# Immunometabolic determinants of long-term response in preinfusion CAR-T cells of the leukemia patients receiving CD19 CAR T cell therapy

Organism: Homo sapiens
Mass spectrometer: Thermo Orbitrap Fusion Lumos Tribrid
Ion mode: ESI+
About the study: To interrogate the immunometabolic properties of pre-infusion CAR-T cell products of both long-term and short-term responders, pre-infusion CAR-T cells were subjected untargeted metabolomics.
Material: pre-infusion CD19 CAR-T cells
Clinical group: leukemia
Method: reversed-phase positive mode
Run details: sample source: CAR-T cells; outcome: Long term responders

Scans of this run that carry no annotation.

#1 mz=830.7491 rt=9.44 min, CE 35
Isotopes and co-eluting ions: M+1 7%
830.7502 , 255
771.4954 , 42
189.0904 , 999
184.0737 , 298
127.0066 , 68
91.1132 , 60

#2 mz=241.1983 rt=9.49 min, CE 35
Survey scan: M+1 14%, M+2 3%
241.1987 , 701
213.1672 , 126
119.0522 , 40
116.0525 , 82
115.0573 , 193
95.0855 , 38
93.0365 , 999
75.0260 , 757

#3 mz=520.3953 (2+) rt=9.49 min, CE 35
503.3704 , 190
465.3439 , 157
425.3127 , 155
407.3018 , 269
367.2706 , 214
349.2595 , 268
309.2283 , 150
300.0633 , 201
299.0630 , 294
291.2177 , 491
262.1965 , 360
251.1858 , 156
233.1755 , 900
204.1544 , 229
178.2831 , 525
175.1333 , 999
166.1279 , 212
157.1227 , 310
137.1068 , 233
117.0911 , 843
115.0754 , 429
108.0858 , 222

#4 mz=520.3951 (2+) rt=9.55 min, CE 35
503.8724 , 108
503.3707 , 238
465.3441 , 206
425.3127 , 192
407.3014 , 326
367.2703 , 248
349.2596 , 280
320.2381 , 124
309.2281 , 140
300.0631 , 152
299.0627 , 226
291.2174 , 559
262.1965 , 355
251.1856 , 124
233.1753 , 933
204.1542 , 299
175.1331 , 999
157.1223 , 228
137.1066 , 227
117.0910 , 757
115.0753 , 406
108.0857 , 301

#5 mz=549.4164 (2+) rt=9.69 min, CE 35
532.3896 , 173
523.3847 , 139
483.3532 , 106
465.3430 , 259
425.3116 , 172
407.3010 , 337
367.2698 , 239
349.2592 , 288
320.2382 , 102
309.2280 , 182
291.2173 , 589
262.1963 , 290
251.1858 , 141
233.1752 , 999
204.1540 , 247
175.1331 , 938
166.1278 , 148
157.1225 , 349
137.1067 , 179
117.0911 , 814
115.0754 , 502
108.0858 , 199

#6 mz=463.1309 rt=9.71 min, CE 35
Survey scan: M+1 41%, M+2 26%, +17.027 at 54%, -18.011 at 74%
371.1021 , 53
359.0289 , 40
355.0706 , 244
299.0623 , 999
297.0832 , 179
285.0102 , 177
283.0309 , 176
281.0514 , 392
268.9785 , 34
266.9994 , 53
265.0200 , 55
227.0226 , 101
225.0433 , 980
223.0640 , 760
209.0117 , 42
167.0554 , 101
149.0450 , 139
91.0573 , 105
73.0467 , 144

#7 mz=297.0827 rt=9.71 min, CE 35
285.0091 , 31
283.0308 , 999
281.0514 , 256
279.2317 , 44
266.9995 , 865
265.0200 , 69
256.2639 , 58
252.1958 , 45
229.0020 , 62
227.0225 , 87
225.0434 , 266
223.0278 , 31
114.0734 , 72
91.0574 , 324
73.0468 , 271

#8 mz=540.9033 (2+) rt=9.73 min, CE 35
911.1191 , 70
585.8168 , 72
465.3430 , 161
425.3124 , 215
407.3018 , 150
367.2706 , 231
349.2592 , 175
309.2280 , 165
292.2203 , 87
291.2174 , 378
263.4486 , 76
262.6996 , 76
262.1968 , 206
233.1752 , 583
204.1543 , 110
178.2878 , 475
175.1332 , 999
157.1227 , 242
137.1069 , 137
117.0911 , 634
115.0754 , 372
108.0857 , 130

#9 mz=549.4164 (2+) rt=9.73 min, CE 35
466.3467 , 181
408.3047 , 207
407.3012 , 247
367.2697 , 278
291.7193 , 177
291.2179 , 392
262.6985 , 224
234.1787 , 202
233.6772 , 191
233.1755 , 635
204.6562 , 190
204.1543 , 167
176.1365 , 188
175.1332 , 999
157.1227 , 276
149.6352 , 224
149.6263 , 348
149.6172 , 399
149.6084 , 249
117.0911 , 937
115.0754 , 629
108.0858 , 296

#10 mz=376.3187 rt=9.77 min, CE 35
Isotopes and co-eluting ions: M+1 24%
376.3192 , 999
300.0222 , 13
199.0063 , 15
144.9188 , 14
107.0855 , 15
99.0441 , 21
97.0649 , 17
91.0930 , 14
74.0964 , 17

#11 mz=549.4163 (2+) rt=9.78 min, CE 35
532.2776 , 269
407.3012 , 285
367.2707 , 196
349.2596 , 218
291.2174 , 507
262.1957 , 286
233.1751 , 828
204.1543 , 184
178.2876 , 216
175.1330 , 999
166.1276 , 199
157.1226 , 316
149.6408 , 207
149.6323 , 403
149.6237 , 584
149.6143 , 502
149.6055 , 282
120.0889 , 226
119.0856 , 431
117.0909 , 745
115.0753 , 559
108.0857 , 206

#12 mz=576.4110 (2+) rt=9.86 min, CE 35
578.5248 , 556
561.4105 , 135
523.3865 , 154
483.3537 , 127
465.3433 , 278
425.3126 , 186
407.3015 , 369
367.2704 , 179
349.2594 , 246
309.2282 , 209
291.2175 , 459
262.1964 , 342
251.1860 , 120
233.1753 , 918
204.1541 , 212
178.2847 , 489
175.1331 , 999
157.1225 , 268
137.1067 , 168
117.0910 , 695
115.0753 , 506
108.0857 , 154
